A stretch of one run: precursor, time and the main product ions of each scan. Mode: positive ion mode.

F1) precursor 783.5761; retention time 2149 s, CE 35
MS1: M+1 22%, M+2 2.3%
Product m/z | Abundance
----- | -----
502.3900 | 374
503.3105 | 544
520.3474 | 716
521.3276 | 1000
564.5878 | 63
569.4433 | 350
600.4765 | 107
611.4276 | 105
623.3206 | 230
685.3418 | 224
711.2269 | 137
751.4596 | 169
756.2628 | 81
765.1834 | 379

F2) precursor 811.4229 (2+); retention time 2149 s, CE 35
Product m/z | Abundance
----- | -----
666.2202 | 97
680.2798 | 392
681.0543 | 121
722.9191 | 83
736.9253 | 1000
788.5109 | 238
793.6928 | 71
1065.4684 | 33
1066.4615 | 68
1164.4745 | 55
1165.4443 | 146
1166.5051 | 63
1221.4734 | 34
1222.5594 | 79

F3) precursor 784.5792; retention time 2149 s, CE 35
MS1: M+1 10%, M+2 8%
Product m/z | Abundance
----- | -----
387.3344 | 382
485.7434 | 284
502.2921 | 156
504.6135 | 364
521.6228 | 246
522.3769 | 177
553.4031 | 573
576.4607 | 228
599.6008 | 211
622.9679 | 270
643.3052 | 1000
666.1237 | 219
693.6761 | 179
766.3254 | 555

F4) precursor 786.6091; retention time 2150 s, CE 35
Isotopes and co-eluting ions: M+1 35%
Product m/z | Abundance
----- | -----
502.4456 | 288
504.2517 | 978
522.1546 | 377
523.5261 | 139
575.6968 | 179
601.4584 | 1000
645.1829 | 226
645.7957 | 141
647.5346 | 238
651.5366 | 127
665.2764 | 215
750.3444 | 117
756.6683 | 136
768.2443 | 927

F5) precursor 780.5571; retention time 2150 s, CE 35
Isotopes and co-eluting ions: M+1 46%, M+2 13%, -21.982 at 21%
Product m/z | Abundance
----- | -----
379.3810 | 44
500.3976 | 618
502.2820 | 1000
513.6022 | 108
520.2709 | 420
543.2338 | 120
551.1559 | 162
565.1182 | 133
592.3434 | 41
600.4306 | 86
603.4460 | 56
624.0714 | 40
697.1979 | 160
762.5958 | 412

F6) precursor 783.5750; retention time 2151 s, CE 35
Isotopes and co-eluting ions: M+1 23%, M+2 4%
Product m/z | Abundance
----- | -----
367.3017 | 103
471.5618 | 123
502.4401 | 1000
503.3147 | 431
520.1785 | 617
521.4593 | 572
548.6498 | 228
598.3701 | 148
599.3804 | 122
621.5577 | 82
641.3061 | 125
651.2403 | 84
694.4719 | 147
765.4297 | 606

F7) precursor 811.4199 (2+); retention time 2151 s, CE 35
Product m/z | Abundance
----- | -----
666.1974 | 114
680.3858 | 553
722.8920 | 104
728.1102 | 66
736.3474 | 153
736.9829 | 1000
737.9203 | 60
788.3480 | 147
788.9782 | 77
793.6962 | 80
1066.3944 | 80
1164.4692 | 71
1165.5303 | 187
1222.6003 | 78

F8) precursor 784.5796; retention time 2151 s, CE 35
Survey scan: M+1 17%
Product m/z | Abundance
----- | -----
387.2396 | 554
502.3883 | 586
504.5327 | 434
520.3330 | 634
521.5557 | 214
522.3558 | 357
553.7053 | 309
569.9498 | 305
572.4999 | 305
599.4678 | 547
620.1560 | 295
643.4386 | 1000
695.5154 | 249
766.2923 | 536

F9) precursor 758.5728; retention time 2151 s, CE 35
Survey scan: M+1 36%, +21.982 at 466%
Product m/z | Abundance
----- | -----
453.1817 | 275
478.5661 | 436
496.5475 | 440
502.4454 | 1000
530.5130 | 307
573.2028 | 274
575.3122 | 353
586.1626 | 212
596.5433 | 315
617.4758 | 326
680.3420 | 295
681.5019 | 546
713.2994 | 205
740.4536 | 925

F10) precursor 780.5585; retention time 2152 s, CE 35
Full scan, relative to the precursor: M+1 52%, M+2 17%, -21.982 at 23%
Product m/z | Abundance
----- | -----
396.0791 | 82
443.6838 | 220
495.3040 | 116
500.3698 | 1000
502.3602 | 542
517.8376 | 504
518.5229 | 138
520.2381 | 387
537.4803 | 128
551.6248 | 340
597.3106 | 379
716.4392 | 149
744.5322 | 78
762.3508 | 135

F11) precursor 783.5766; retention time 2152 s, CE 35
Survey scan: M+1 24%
Product m/z | Abundance
----- | -----
237.2631 | 116
273.0875 | 61
362.3816 | 59
473.2861 | 72
502.4077 | 1000
503.5935 | 274
504.4956 | 166
520.4417 | 216
521.4016 | 137
556.4037 | 58
598.2337 | 107
671.3503 | 72
762.9374 | 83
765.0936 | 185

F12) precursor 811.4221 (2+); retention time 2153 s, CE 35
Product m/z | Abundance
----- | -----
666.2028 | 184
680.1976 | 460
681.0219 | 224
722.7502 | 105
728.1458 | 61
736.7194 | 1000
737.3519 | 379
788.5059 | 227
794.0740 | 66
1066.4524 | 73
1164.7468 | 127
1165.5779 | 169
1166.5427 | 54
1222.5310 | 110

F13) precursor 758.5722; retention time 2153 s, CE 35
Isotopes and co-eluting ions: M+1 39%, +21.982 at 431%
Product m/z | Abundance
----- | -----
367.3550 | 232
455.3931 | 244
496.3699 | 373
502.3860 | 1000
573.1663 | 420
614.1265 | 260
617.5063 | 352
646.1811 | 373
691.9553 | 217
695.1844 | 318
708.4870 | 348
733.1138 | 303
735.2562 | 195
740.6094 | 352

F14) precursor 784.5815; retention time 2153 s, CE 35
Product m/z | Abundance
----- | -----
387.2623 | 301
441.2068 | 270
455.1083 | 151
502.3925 | 560
503.4402 | 417
504.3014 | 392
518.4027 | 150
520.2523 | 581
521.3799 | 597
522.2231 | 851
599.7027 | 229
643.3503 | 1000
704.6417 | 259
766.2414 | 635

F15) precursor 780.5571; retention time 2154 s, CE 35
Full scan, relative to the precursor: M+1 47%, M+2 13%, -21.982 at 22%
Product m/z | Abundance
----- | -----
441.1978 | 112
468.5351 | 127
500.4045 | 334
502.4365 | 1000
518.2037 | 426
520.3419 | 705
534.2048 | 161
551.2086 | 325
553.2648 | 318
597.4028 | 139
618.6188 | 117
620.4847 | 163
682.9120 | 129
736.3047 | 118

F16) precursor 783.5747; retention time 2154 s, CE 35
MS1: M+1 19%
Product m/z | Abundance
----- | -----
502.3556 | 304
503.3923 | 1000
520.4240 | 290
521.5333 | 485
522.5016 | 318
540.2680 | 165
582.1000 | 134
620.3429 | 123
671.4856 | 189
685.3291 | 147
694.3547 | 109
729.3514 | 246
744.8897 | 170
765.6057 | 135

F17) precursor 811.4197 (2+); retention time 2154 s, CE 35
Product m/z | Abundance
----- | -----
666.2768 | 105
680.3594 | 520
723.1647 | 119
728.6367 | 43
736.9227 | 1000
737.9506 | 35
788.5089 | 180
793.6640 | 74
1065.4772 | 38
1066.4674 | 47
1164.4897 | 60
1165.4817 | 162
1166.4800 | 49
1222.5071 | 67

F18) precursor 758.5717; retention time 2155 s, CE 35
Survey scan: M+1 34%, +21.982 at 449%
Product m/z | Abundance
----- | -----
496.3770 | 644
502.3647 | 1000
535.5190 | 219
572.3437 | 224
573.4835 | 804
586.3343 | 336
617.4025 | 304
620.1374 | 210
644.1606 | 212
660.2090 | 342
685.4055 | 269
727.4239 | 228
728.6391 | 329
740.4748 | 919

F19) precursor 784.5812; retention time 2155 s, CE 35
Product m/z | Abundance
----- | -----
227.2894 | 238
387.4761 | 472
503.4855 | 233
504.1944 | 789
522.5389 | 303
546.3685 | 210
599.5191 | 324
601.3245 | 333
619.5917 | 214
625.4476 | 255
643.5175 | 628
686.5037 | 540
766.3145 | 1000
767.3204 | 347

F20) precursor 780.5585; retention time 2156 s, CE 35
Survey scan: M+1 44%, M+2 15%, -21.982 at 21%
Product m/z | Abundance
----- | -----
393.1323 | 108
441.3785 | 111
495.3043 | 68
500.5057 | 1000
502.5126 | 358
520.2998 | 560
553.8326 | 252
572.6735 | 66
583.3823 | 104
597.2333 | 143
597.8448 | 123
697.4036 | 190
721.5459 | 273
762.6118 | 255

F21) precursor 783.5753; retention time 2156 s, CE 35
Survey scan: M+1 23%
Product m/z | Abundance
----- | -----
223.2832 | 145
444.2946 | 157
455.1725 | 227
502.4487 | 1000
503.3579 | 294
520.5953 | 217
521.5255 | 320
550.6302 | 273
569.2274 | 190
685.7457 | 170
694.3660 | 193
724.8040 | 180
765.2857 | 292
774.2717 | 142

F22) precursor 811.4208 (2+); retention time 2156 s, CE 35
Product m/z | Abundance
----- | -----
666.2099 | 107
680.2447 | 498
681.0135 | 192
723.0045 | 171
728.0984 | 74
736.7995 | 1000
737.4703 | 375
788.5152 | 245
793.6176 | 120
1066.4502 | 68
1164.7139 | 96
1165.5264 | 179
1166.5552 | 77
1222.5272 | 90

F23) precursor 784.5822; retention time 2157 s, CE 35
Product m/z | Abundance
----- | -----
405.2138 | 247
503.3934 | 500
522.5620 | 407
553.3565 | 995
622.4692 | 773
643.3711 | 1000
654.8888 | 213
686.3300 | 425
701.4370 | 212
702.3911 | 210
709.7969 | 288
750.7694 | 207
752.5985 | 333
766.4062 | 309

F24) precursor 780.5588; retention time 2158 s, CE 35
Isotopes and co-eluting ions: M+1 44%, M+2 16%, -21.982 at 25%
Product m/z | Abundance
----- | -----
441.2630 | 396
470.3774 | 318
500.5192 | 447
502.2332 | 485
518.2148 | 667
520.4073 | 1000
550.3422 | 355
555.5963 | 448
597.2622 | 515
697.3948 | 234
721.6805 | 190
722.5496 | 370
737.2189 | 213
762.4901 | 364

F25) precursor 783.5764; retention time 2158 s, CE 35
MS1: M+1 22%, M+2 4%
Product m/z | Abundance
----- | -----
453.1904 | 154
456.2042 | 203
471.1838 | 217
502.4833 | 1000
503.4645 | 756
521.2523 | 366
558.7347 | 469
602.6673 | 152
603.5941 | 219
695.3903 | 162
699.5704 | 290
723.1420 | 803
724.5115 | 164
765.2689 | 896

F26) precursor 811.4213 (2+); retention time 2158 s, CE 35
Product m/z | Abundance
----- | -----
666.1301 | 86
680.2106 | 470
680.9302 | 202
722.8246 | 105
736.7834 | 1000
737.4733 | 354
788.5038 | 199
793.3088 | 76
794.0786 | 56
1066.5386 | 112
1164.5366 | 93
1165.5411 | 209
1166.5315 | 62
1222.5394 | 79

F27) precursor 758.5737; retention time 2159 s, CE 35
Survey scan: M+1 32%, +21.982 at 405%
Product m/z | Abundance
----- | -----
315.2822 | 141
419.0970 | 125
465.1564 | 241
496.3099 | 731
502.2479 | 1000
514.8857 | 111
573.6602 | 128
575.3754 | 218
596.5104 | 231
617.6276 | 477
620.9877 | 433
642.3398 | 125
660.1777 | 333
740.4285 | 792

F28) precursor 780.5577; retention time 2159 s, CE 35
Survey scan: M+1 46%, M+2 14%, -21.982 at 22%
Product m/z | Abundance
----- | -----
455.1634 | 153
500.2978 | 202
502.3099 | 477
518.1382 | 261
520.2812 | 1000
551.5864 | 97
597.4728 | 566
618.3292 | 117
619.1934 | 444
646.3210 | 94
697.4226 | 206
720.8036 | 96
762.1458 | 154
765.8455 | 404

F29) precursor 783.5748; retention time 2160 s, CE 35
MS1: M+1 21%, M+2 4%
Product m/z | Abundance
----- | -----
502.3268 | 371
503.4929 | 1000
520.4636 | 252
521.2709 | 116
566.3492 | 136
597.2441 | 147
600.7410 | 178
642.3433 | 163
652.1462 | 359
703.2440 | 117
708.6580 | 236
724.3658 | 129
765.3964 | 450
767.3956 | 139

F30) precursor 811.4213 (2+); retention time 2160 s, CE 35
Product m/z | Abundance
----- | -----
666.1675 | 158
680.2120 | 446
680.8935 | 192
723.0160 | 135
727.6630 | 45
736.7458 | 1000
737.4792 | 333
788.5201 | 254
793.6390 | 119
1066.5015 | 52
1164.6232 | 117
1165.5740 | 180
1166.5996 | 79
1222.5536 | 96

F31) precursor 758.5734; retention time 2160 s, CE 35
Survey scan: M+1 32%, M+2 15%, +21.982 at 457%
Product m/z | Abundance
----- | -----
294.3337 | 128
447.0752 | 151
478.2891 | 269
496.4533 | 419
502.3654 | 422
517.6225 | 316
596.4896 | 212
597.3902 | 93
617.5720 | 298
619.2534 | 199
657.2219 | 93
660.9518 | 125
679.8400 | 116
740.2819 | 1000

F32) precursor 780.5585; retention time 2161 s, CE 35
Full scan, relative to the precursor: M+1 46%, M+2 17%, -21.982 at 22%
Product m/z | Abundance
----- | -----
398.4387 | 177
458.8757 | 186
467.0917 | 282
500.3008 | 881
502.3768 | 798
518.3821 | 360
520.3132 | 1000
552.3640 | 165
572.4106 | 192
624.3397 | 189
626.5416 | 210
686.3093 | 171
721.4441 | 250
756.6336 | 369

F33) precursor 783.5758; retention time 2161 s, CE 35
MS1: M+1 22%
Product m/z | Abundance
----- | -----
319.1841 | 142
429.2819 | 134
502.4505 | 1000
503.3520 | 687
520.1915 | 673
521.4705 | 273
551.4074 | 88
575.2596 | 146
599.9092 | 112
610.0309 | 97
685.4139 | 105
737.0627 | 111
743.4567 | 323
765.7352 | 156

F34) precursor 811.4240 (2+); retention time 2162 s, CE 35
Product m/z | Abundance
----- | -----
666.1632 | 111
667.0891 | 38
679.8406 | 89
680.4611 | 431
722.8133 | 114
736.9123 | 1000
737.9686 | 52
788.5714 | 188
793.9997 | 85
1066.4541 | 46
1164.5071 | 70
1165.5426 | 148
1166.5635 | 46
1222.4683 | 65

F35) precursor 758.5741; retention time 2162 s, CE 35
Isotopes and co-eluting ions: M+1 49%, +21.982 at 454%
Product m/z | Abundance
----- | -----
475.0098 | 163
478.4804 | 431
495.5345 | 140
496.4062 | 489
502.3827 | 953
573.4366 | 388
596.0707 | 403
596.6933 | 190
617.2670 | 215
645.9547 | 156
695.3184 | 103
717.4800 | 167
739.9128 | 285
740.5339 | 1000

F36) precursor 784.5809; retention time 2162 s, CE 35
Product m/z | Abundance
----- | -----
282.0574 | 334
387.1797 | 217
454.9772 | 185
502.1626 | 330
503.4852 | 535
504.4628 | 412
622.4733 | 270
643.2695 | 1000
686.1913 | 149
724.9251 | 166
751.4266 | 169
753.1199 | 318
759.9067 | 178
766.4930 | 319

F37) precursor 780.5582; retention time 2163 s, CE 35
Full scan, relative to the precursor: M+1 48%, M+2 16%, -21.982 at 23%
Product m/z | Abundance
----- | -----
330.0390 | 211
500.4883 | 1000
502.5680 | 660
518.1354 | 424
520.2512 | 226
548.4601 | 663
549.0920 | 920
558.0810 | 386
632.6096 | 240
638.4286 | 151
682.4699 | 280
726.2356 | 189
748.4474 | 274
762.6684 | 347

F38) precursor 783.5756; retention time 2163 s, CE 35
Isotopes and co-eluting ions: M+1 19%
Product m/z | Abundance
----- | -----
502.3729 | 691
503.3093 | 1000
507.4266 | 184
520.3902 | 435
521.4221 | 885
523.0314 | 318
553.5092 | 132
573.4731 | 146
599.4119 | 119
600.0928 | 131
600.7436 | 111
647.4423 | 137
765.4139 | 159
766.4000 | 210

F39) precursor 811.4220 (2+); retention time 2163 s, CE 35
Product m/z | Abundance
----- | -----
666.3698 | 170
680.3021 | 587
681.0956 | 147
723.0064 | 149
736.7825 | 1000
737.4696 | 327
788.4996 | 259
793.6631 | 106
1066.4727 | 61
1164.4987 | 80
1165.5648 | 187
1166.6171 | 59
1221.7529 | 41
1222.6216 | 70

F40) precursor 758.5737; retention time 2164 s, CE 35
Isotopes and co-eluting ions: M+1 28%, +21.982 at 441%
Product m/z | Abundance
----- | -----
402.4592 | 211
443.3588 | 302
496.2951 | 743
502.1630 | 268
573.5475 | 420
616.6977 | 272
643.1558 | 126
655.5781 | 211
660.3458 | 250
686.2310 | 215
712.5740 | 252
715.2635 | 241
729.1900 | 173
740.4147 | 1000

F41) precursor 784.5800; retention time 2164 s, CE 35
Product m/z | Abundance
----- | -----
432.1799 | 119
456.1884 | 260
472.4835 | 134
502.3841 | 1000
503.2808 | 167
520.8685 | 229
553.3377 | 510
594.4969 | 266
599.2235 | 264
643.5468 | 745
686.5396 | 258
748.0895 | 227
765.2972 | 320
766.6302 | 182

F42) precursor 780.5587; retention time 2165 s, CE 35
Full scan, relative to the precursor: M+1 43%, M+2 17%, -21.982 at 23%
Product m/z | Abundance
----- | -----
471.4210 | 500
500.3914 | 1000
502.0592 | 788
502.7980 | 339
520.1212 | 726
597.4643 | 397
618.4695 | 408
697.1455 | 518
700.5120 | 361
701.7249 | 332
721.3177 | 339
722.8183 | 640
762.1765 | 792
762.8304 | 732

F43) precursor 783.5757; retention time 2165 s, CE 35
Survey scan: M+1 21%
Product m/z | Abundance
----- | -----
502.5478 | 361
503.2603 | 990
520.4362 | 517
521.4082 | 935
599.4702 | 242
600.2750 | 354
620.3899 | 281
621.4064 | 516
645.2524 | 952
680.3251 | 257
685.6561 | 537
694.0849 | 327
747.4310 | 789
765.2590 | 1000

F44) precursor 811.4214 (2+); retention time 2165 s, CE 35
Product m/z | Abundance
----- | -----
666.2370 | 151
680.2574 | 531
681.0355 | 166
722.8163 | 112
723.5687 | 63
728.0926 | 72
736.7824 | 1000
737.4918 | 340
788.5182 | 242
794.0206 | 89
1066.3577 | 84
1164.5266 | 66
1165.5840 | 189
1222.6104 | 74

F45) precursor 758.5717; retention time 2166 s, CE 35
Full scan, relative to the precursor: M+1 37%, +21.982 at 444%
Product m/z | Abundance
----- | -----
294.1678 | 211
324.2185 | 129
478.2142 | 264
496.3286 | 494
502.3643 | 390
520.2762 | 117
573.4418 | 240
586.5168 | 127
587.2658 | 116
627.1907 | 142
635.4554 | 266
660.3354 | 121
697.7225 | 145
740.2720 | 1000

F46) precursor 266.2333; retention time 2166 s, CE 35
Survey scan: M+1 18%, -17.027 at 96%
Product m/z | Abundance
----- | -----
138.1085 | 32
166.0112 | 91
167.0759 | 82
174.0509 | 66
195.1652 | 51
201.9852 | 518
203.0845 | 40
220.8157 | 26
230.1360 | 26
237.9539 | 1000
238.9288 | 46
249.1393 | 296
257.0661 | 33
257.7968 | 40

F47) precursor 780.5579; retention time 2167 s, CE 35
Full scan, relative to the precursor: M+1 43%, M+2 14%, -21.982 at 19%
Product m/z | Abundance
----- | -----
457.1302 | 97
500.2597 | 1000
502.0836 | 178
502.6942 | 235
517.9847 | 199
520.0674 | 340
536.0100 | 173
597.4427 | 184
600.4927 | 132
680.5129 | 87
682.1694 | 370
699.1679 | 382
762.1952 | 721
763.2729 | 97

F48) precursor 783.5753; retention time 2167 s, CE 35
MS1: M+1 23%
Product m/z | Abundance
----- | -----
443.4269 | 106
455.1229 | 86
502.5845 | 611
503.5044 | 1000
520.3190 | 400
521.4866 | 226
559.0328 | 179
598.5823 | 84
599.3414 | 127
600.7033 | 209
640.2892 | 136
727.6849 | 151
744.9102 | 139
764.9553 | 165

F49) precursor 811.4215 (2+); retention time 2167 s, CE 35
Product m/z | Abundance
----- | -----
666.2872 | 130
680.2759 | 443
681.1054 | 103
723.0544 | 127
728.1198 | 65
736.9260 | 1000
737.9720 | 63
788.5186 | 226
793.9185 | 61
1066.4600 | 74
1164.5278 | 68
1165.5404 | 132
1166.5742 | 50
1222.5493 | 65

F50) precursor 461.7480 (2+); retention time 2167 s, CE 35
Product m/z | Abundance
----- | -----
184.1069 | 186
396.1872 | 27
401.2866 | 226
402.1432 | 12
417.2743 | 1000
452.7537 | 27
650.3120 | 58
721.2772 | 17
722.3348 | 29
739.2791 | 157

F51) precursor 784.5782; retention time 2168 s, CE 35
Product m/z | Abundance
----- | -----
457.2007 | 252
502.5418 | 668
521.4592 | 507
540.4431 | 307
564.0967 | 197
567.1868 | 225
599.5942 | 464
601.5026 | 353
643.4062 | 1000
686.5479 | 246
708.3829 | 292
741.4249 | 427
743.5484 | 410
766.1653 | 722

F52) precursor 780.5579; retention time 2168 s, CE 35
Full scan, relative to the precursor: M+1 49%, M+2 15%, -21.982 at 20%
Product m/z | Abundance
----- | -----
441.2126 | 543
455.2443 | 278
491.8929 | 201
500.4557 | 782
502.1418 | 921
518.2986 | 819
520.2908 | 239
538.0114 | 966
597.5368 | 1000
721.0587 | 571
721.7004 | 554
740.6155 | 474
744.5231 | 313
762.6640 | 228

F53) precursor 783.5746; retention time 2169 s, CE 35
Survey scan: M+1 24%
Product m/z | Abundance
----- | -----
455.0709 | 355
502.2421 | 1000
503.3931 | 890
520.3671 | 691
521.4866 | 638
557.3932 | 253
600.1691 | 344
628.3106 | 788
642.4410 | 772
671.6863 | 202
708.8467 | 543
723.3321 | 448
739.4929 | 523
763.2283 | 272

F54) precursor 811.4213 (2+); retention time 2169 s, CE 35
Product m/z | Abundance
----- | -----
666.2082 | 125
666.9415 | 58
680.2303 | 465
681.0012 | 158
722.7560 | 129
727.9948 | 84
736.7736 | 1000
737.4881 | 327
788.4736 | 229
794.0698 | 102
1066.4414 | 95
1164.4935 | 68
1165.4844 | 162
1222.5156 | 69

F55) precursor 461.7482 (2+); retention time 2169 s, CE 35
Product m/z | Abundance
----- | -----
184.1750 | 182
396.1987 | 41
401.2337 | 243
417.2761 | 1000
452.8333 | 30
650.2654 | 63
721.4998 | 26
722.4587 | 30
739.2556 | 158

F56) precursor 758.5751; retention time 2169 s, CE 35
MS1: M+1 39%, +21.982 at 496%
Product m/z | Abundance
----- | -----
441.3786 | 249
451.6783 | 182
496.4249 | 1000
502.5276 | 677
504.4868 | 193
535.0532 | 237
573.3939 | 314
617.0998 | 171
632.3302 | 187
635.0691 | 241
660.2344 | 233
714.7740 | 301
736.6237 | 155
740.2621 | 802

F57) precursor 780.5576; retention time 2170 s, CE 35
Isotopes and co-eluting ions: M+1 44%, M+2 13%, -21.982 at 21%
Product m/z | Abundance
----- | -----
441.1150 | 79
488.1162 | 81
500.3552 | 1000
502.4573 | 711
517.9176 | 506
520.4517 | 487
572.4008 | 66
582.9854 | 79
595.4133 | 57
618.5532 | 299
711.0161 | 97
721.7191 | 182
762.0880 | 216
763.7070 | 72

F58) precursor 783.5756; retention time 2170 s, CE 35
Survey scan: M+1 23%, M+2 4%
Product m/z | Abundance
----- | -----
404.9371 | 158
442.4051 | 150
502.3331 | 981
503.3168 | 865
520.2340 | 595
521.3874 | 1000
526.9805 | 178
600.3943 | 493
651.4479 | 117
685.6165 | 469
724.7952 | 183
728.0480 | 186
755.9672 | 182
765.3401 | 263

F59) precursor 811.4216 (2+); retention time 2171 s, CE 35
Product m/z | Abundance
----- | -----
666.3607 | 123
679.7474 | 75
680.3696 | 323
681.0867 | 128
722.9452 | 141
728.0294 | 53
736.9174 | 1000
737.9707 | 48
788.5165 | 181
793.5547 | 73
1066.5845 | 47
1164.5400 | 74
1165.5801 | 156
1222.5718 | 63

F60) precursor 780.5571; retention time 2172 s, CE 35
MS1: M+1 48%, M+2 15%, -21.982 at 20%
Product m/z | Abundance
----- | -----
500.2538 | 1000
502.4698 | 530
518.4254 | 751
520.3486 | 733
552.5981 | 134
618.4129 | 255
645.3502 | 113
681.3840 | 326
682.5774 | 413
707.4316 | 453
717.8817 | 231
721.4666 | 221
761.3609 | 119
762.5609 | 857

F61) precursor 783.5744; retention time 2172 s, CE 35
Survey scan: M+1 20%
Product m/z | Abundance
----- | -----
345.3990 | 163
436.0638 | 87
472.9058 | 112
502.3657 | 1000
503.3511 | 451
520.4351 | 386
521.4793 | 258
522.4239 | 102
559.1010 | 559
599.5689 | 77
621.4495 | 174
694.5674 | 137
739.4573 | 48
765.3387 | 96

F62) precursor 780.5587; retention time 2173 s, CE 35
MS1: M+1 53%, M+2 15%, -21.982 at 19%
Product m/z | Abundance
----- | -----
433.7372 | 163
469.2209 | 86
500.2806 | 1000
502.6116 | 71
518.0422 | 211
520.4684 | 562
548.3943 | 876
549.4368 | 101
553.2723 | 635
706.6570 | 106
732.6045 | 590
737.7632 | 96
744.5583 | 330
762.4725 | 130

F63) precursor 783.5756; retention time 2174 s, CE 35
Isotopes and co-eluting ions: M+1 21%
Product m/z | Abundance
----- | -----
255.0959 | 114
368.2297 | 233
500.3629 | 292
502.4291 | 701
503.5248 | 551
520.2512 | 813
521.4730 | 840
558.7805 | 1000
572.8143 | 430
574.5740 | 165
611.0445 | 227
621.3238 | 438
662.3375 | 179
743.2832 | 303

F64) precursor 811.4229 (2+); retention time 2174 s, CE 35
Product m/z | Abundance
----- | -----
666.2650 | 149
680.2066 | 517
681.0303 | 151
722.7527 | 110
736.7557 | 1000
737.4349 | 291
788.5696 | 264
793.6096 | 81
1065.5448 | 45
1066.5378 | 57
1164.5154 | 83
1165.5498 | 164
1166.5356 | 67
1222.4772 | 57

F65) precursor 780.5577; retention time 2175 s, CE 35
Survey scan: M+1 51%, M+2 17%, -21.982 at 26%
Product m/z | Abundance
----- | -----
400.6895 | 200
441.5093 | 145
448.9958 | 51
500.2370 | 323
502.4690 | 1000
518.3881 | 151
520.4474 | 448
550.9465 | 58
571.1316 | 238
596.8683 | 365
644.3617 | 119
682.3077 | 307
721.1711 | 172
744.4722 | 272

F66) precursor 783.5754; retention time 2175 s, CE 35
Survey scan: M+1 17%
Product m/z | Abundance
----- | -----
447.1295 | 93
502.3904 | 1000
503.4490 | 518
520.2638 | 665
523.2947 | 69
543.4862 | 275
568.9885 | 130
621.5644 | 245
661.1328 | 134
703.8387 | 92
724.2963 | 285
748.7601 | 76
751.5303 | 72
774.2117 | 113

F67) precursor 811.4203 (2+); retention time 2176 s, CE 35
Product m/z | Abundance
----- | -----
666.2280 | 143
666.8557 | 64
680.2574 | 494
681.0744 | 127
722.7729 | 108
736.7844 | 1000
737.4553 | 283
788.6182 | 250
793.2669 | 58
794.0049 | 75
1066.4680 | 97
1164.5145 | 80
1165.5487 | 152
1222.5305 | 69

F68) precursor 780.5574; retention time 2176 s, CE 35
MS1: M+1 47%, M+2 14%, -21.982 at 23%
Product m/z | Abundance
----- | -----
440.7590 | 145
500.2745 | 1000
502.4758 | 541
518.3423 | 642
520.1603 | 427
554.3505 | 312
582.1348 | 153
597.2646 | 250
655.7083 | 321
697.3615 | 380
700.6442 | 214
734.7094 | 144
748.6193 | 209
758.5939 | 281

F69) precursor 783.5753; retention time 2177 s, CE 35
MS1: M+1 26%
Product m/z | Abundance
----- | -----
403.4189 | 97
447.1092 | 160
471.0022 | 124
502.4194 | 1000
503.4991 | 249
519.3978 | 123
520.4306 | 999
521.3275 | 813
522.5872 | 181
611.4852 | 290
621.4783 | 306
642.8200 | 105
721.6033 | 184
725.2037 | 89

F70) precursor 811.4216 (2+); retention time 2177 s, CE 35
Product m/z | Abundance
----- | -----
666.5457 | 125
679.9183 | 153
680.5559 | 574
722.9830 | 175
736.7801 | 1000
737.4843 | 341
788.3076 | 232
789.0106 | 110
802.1172 | 71
1066.5168 | 99
1164.5200 | 83
1165.5214 | 214
1166.4756 | 69
1222.5950 | 75

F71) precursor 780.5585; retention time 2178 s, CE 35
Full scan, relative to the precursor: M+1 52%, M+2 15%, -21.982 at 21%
Product m/z | Abundance
----- | -----
443.0986 | 141
500.4538 | 1000
502.3590 | 730
516.8483 | 142
518.1077 | 548
547.9650 | 144
548.6334 | 167
550.3550 | 128
597.4282 | 265
680.6866 | 134
689.0670 | 308
734.5616 | 252
747.8035 | 149
762.3176 | 362

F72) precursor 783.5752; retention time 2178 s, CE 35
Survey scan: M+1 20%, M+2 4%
Product m/z | Abundance
----- | -----
473.5056 | 143
494.3829 | 120
502.3177 | 1000
503.5238 | 432
520.4656 | 224
521.4964 | 364
559.6186 | 109
568.3959 | 74
598.5834 | 77
621.7033 | 273
642.5516 | 77
724.4161 | 77
750.8126 | 99
765.4310 | 132

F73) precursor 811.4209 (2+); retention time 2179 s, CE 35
Product m/z | Abundance
----- | -----
666.5018 | 171
680.2437 | 534
681.0234 | 185
722.8926 | 169
736.7811 | 1000
737.4798 | 395
788.3324 | 212
789.0443 | 115
802.1407 | 71
1066.5483 | 76
1164.6071 | 111
1165.5765 | 219
1166.5607 | 69
1222.5640 | 75

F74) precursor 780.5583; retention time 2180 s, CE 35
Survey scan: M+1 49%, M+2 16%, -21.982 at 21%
Product m/z | Abundance
----- | -----
500.5255 | 1000
502.4786 | 348
518.4567 | 336
520.2880 | 318
597.7287 | 171
606.2974 | 184
618.5410 | 263
631.3894 | 53
680.1115 | 50
681.8320 | 239
703.8279 | 81
744.4913 | 62
754.7376 | 88
762.2879 | 715

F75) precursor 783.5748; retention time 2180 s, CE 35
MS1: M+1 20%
Product m/z | Abundance
----- | -----
350.2675 | 248
439.2407 | 163
471.0621 | 527
479.3688 | 399
502.3895 | 1000
503.3964 | 731
520.2087 | 669
521.4597 | 585
529.8214 | 303
555.9802 | 159
693.5395 | 188
718.7219 | 557
740.6876 | 239
765.5814 | 447

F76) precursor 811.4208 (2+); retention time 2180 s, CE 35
Product m/z | Abundance
----- | -----
666.2651 | 127
680.3786 | 517
681.4344 | 42
723.0883 | 126
727.7742 | 42
736.9412 | 1000
737.9074 | 53
788.4839 | 195
793.6459 | 85
1066.4308 | 59
1164.3987 | 72
1165.4819 | 162
1166.5095 | 42
1222.4974 | 66

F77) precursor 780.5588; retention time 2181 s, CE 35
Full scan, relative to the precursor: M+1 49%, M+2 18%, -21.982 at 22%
Product m/z | Abundance
----- | -----
395.9559 | 114
411.2394 | 141
472.1086 | 208
500.4341 | 637
502.4171 | 1000
518.1553 | 431
520.4684 | 321
597.5770 | 76
619.5071 | 166
646.2958 | 106
664.4689 | 125
682.4778 | 119
721.3904 | 112
736.4281 | 81

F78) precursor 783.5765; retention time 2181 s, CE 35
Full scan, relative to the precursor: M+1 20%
Product m/z | Abundance
----- | -----
349.1962 | 102
502.2943 | 724
503.3367 | 1000
520.2614 | 449
521.4643 | 600
548.6387 | 209
593.9081 | 131
600.8449 | 105
621.5266 | 83
631.3907 | 176
665.3564 | 102
694.6385 | 139
701.5407 | 172
765.3566 | 123

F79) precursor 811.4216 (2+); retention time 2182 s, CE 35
Product m/z | Abundance
----- | -----
666.3644 | 203
680.2417 | 575
680.9884 | 213
723.0610 | 131
728.0357 | 88
736.7762 | 1000
737.5381 | 391
788.5049 | 263
793.7479 | 121
1066.4666 | 78
1164.5518 | 111
1165.4673 | 210
1166.5265 | 79
1222.5514 | 79

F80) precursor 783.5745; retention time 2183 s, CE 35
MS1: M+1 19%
Product m/z | Abundance
----- | -----
348.1839 | 48
467.4406 | 160
502.4387 | 1000
503.3769 | 396
520.3687 | 392
521.4240 | 190
556.2620 | 54
596.1005 | 54
599.5176 | 143
611.2798 | 73
649.7156 | 82
673.3895 | 35
695.5474 | 139
737.5117 | 37

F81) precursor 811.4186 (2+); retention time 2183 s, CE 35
Product m/z | Abundance
----- | -----
666.2466 | 146
680.2773 | 441
680.9648 | 165
722.7701 | 110
727.9838 | 62
736.7711 | 1000
737.4744 | 390
788.5004 | 232
794.0422 | 93
1066.4812 | 88
1164.5229 | 99
1165.4847 | 180
1166.6309 | 75
1222.6042 | 102

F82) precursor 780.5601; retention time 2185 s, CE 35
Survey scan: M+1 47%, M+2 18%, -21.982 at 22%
Product m/z | Abundance
----- | -----
430.0559 | 75
500.3928 | 1000
502.4113 | 172
520.5874 | 291
552.0634 | 99
554.4910 | 110
597.5571 | 178
618.3484 | 56
639.6535 | 89
647.0164 | 193
681.5480 | 232
697.5594 | 254
721.3577 | 255
762.3600 | 275

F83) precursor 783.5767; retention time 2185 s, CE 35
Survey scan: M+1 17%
Product m/z | Abundance
----- | -----
492.1544 | 425
503.5624 | 1000
504.4651 | 185
520.3776 | 523
521.3621 | 214
563.9619 | 215
599.5245 | 209
644.4844 | 475
683.5113 | 136
684.9935 | 123
708.6023 | 248
729.4044 | 157
764.4244 | 130
765.6528 | 136

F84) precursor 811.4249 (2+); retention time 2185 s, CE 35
Product m/z | Abundance
----- | -----
666.2661 | 152
680.2643 | 491
681.0305 | 178
722.7430 | 88
728.0958 | 60
736.7812 | 1000
737.4622 | 332
788.5612 | 292
793.6988 | 101
1066.4802 | 86
1164.5444 | 86
1165.5039 | 169
1166.4985 | 59
1222.5873 | 99

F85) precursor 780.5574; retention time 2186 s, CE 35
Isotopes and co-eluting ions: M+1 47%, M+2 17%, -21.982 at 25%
Product m/z | Abundance
----- | -----
278.9419 | 303
469.2621 | 186
500.4250 | 1000
502.2629 | 639
518.4517 | 148
520.2193 | 437
548.4252 | 474
597.2895 | 295
618.4359 | 288
639.5588 | 303
682.8132 | 394
722.5630 | 119
748.1172 | 133
762.4057 | 588

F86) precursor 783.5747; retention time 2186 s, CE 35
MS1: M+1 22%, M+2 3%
Product m/z | Abundance
----- | -----
317.2617 | 70
502.5038 | 1000
503.2650 | 212
520.0808 | 117
521.2675 | 375
560.8895 | 80
623.3797 | 52
676.6235 | 65
683.1330 | 98
733.7643 | 210
737.5151 | 97
739.3883 | 144
740.1686 | 145
765.2022 | 338

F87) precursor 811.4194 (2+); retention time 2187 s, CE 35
Product m/z | Abundance
----- | -----
666.2105 | 107
679.8106 | 107
680.4523 | 499
723.1329 | 145
736.3169 | 159
736.9763 | 1000
737.9061 | 55
788.5805 | 187
793.7626 | 101
1066.4497 | 78
1164.6548 | 102
1165.5509 | 166
1166.4689 | 53
1222.4463 | 72

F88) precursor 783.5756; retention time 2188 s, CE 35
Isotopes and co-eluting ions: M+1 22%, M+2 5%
Product m/z | Abundance
----- | -----
243.1825 | 78
320.3850 | 200
477.3450 | 69
502.3682 | 1000
503.2921 | 479
520.3333 | 500
521.3692 | 388
522.1366 | 84
598.3972 | 165
600.4156 | 92
644.2442 | 150
694.5756 | 92
765.2753 | 147
766.8121 | 100

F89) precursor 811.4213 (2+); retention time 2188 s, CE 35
Product m/z | Abundance
----- | -----
666.1935 | 114
667.0190 | 49
680.3410 | 503
722.8755 | 153
728.1990 | 70
736.9721 | 1000
737.9730 | 41
788.5058 | 179
793.6427 | 100
1066.4370 | 51
1164.4551 | 64
1165.4994 | 176
1166.5217 | 53
1222.6125 | 64

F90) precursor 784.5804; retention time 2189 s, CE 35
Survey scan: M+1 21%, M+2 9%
Product m/z | Abundance
----- | -----
295.7059 | 447
502.2946 | 352
503.3563 | 785
504.2761 | 500
521.2157 | 495
522.1879 | 273
599.3284 | 218
639.2273 | 322
643.5776 | 984
658.4123 | 330
694.7612 | 337
725.5340 | 382
752.3337 | 264
766.5334 | 1000

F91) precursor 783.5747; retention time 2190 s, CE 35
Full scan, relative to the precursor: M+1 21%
Product m/z | Abundance
----- | -----
338.2700 | 379
501.3133 | 239
502.3060 | 1000
503.3906 | 647
520.3607 | 550
521.3513 | 927
557.4528 | 148
558.8827 | 323
598.5939 | 259
667.5312 | 139
723.7457 | 156
737.6237 | 112
739.2227 | 378
765.3357 | 469

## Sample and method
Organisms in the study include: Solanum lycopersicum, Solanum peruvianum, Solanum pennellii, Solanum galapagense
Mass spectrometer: LTQ-FT (Thermo Fisher Scientific)
Run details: organism: Solanum lycopersicum; tissue: fruit; cultivar: Micro-Tom
Study: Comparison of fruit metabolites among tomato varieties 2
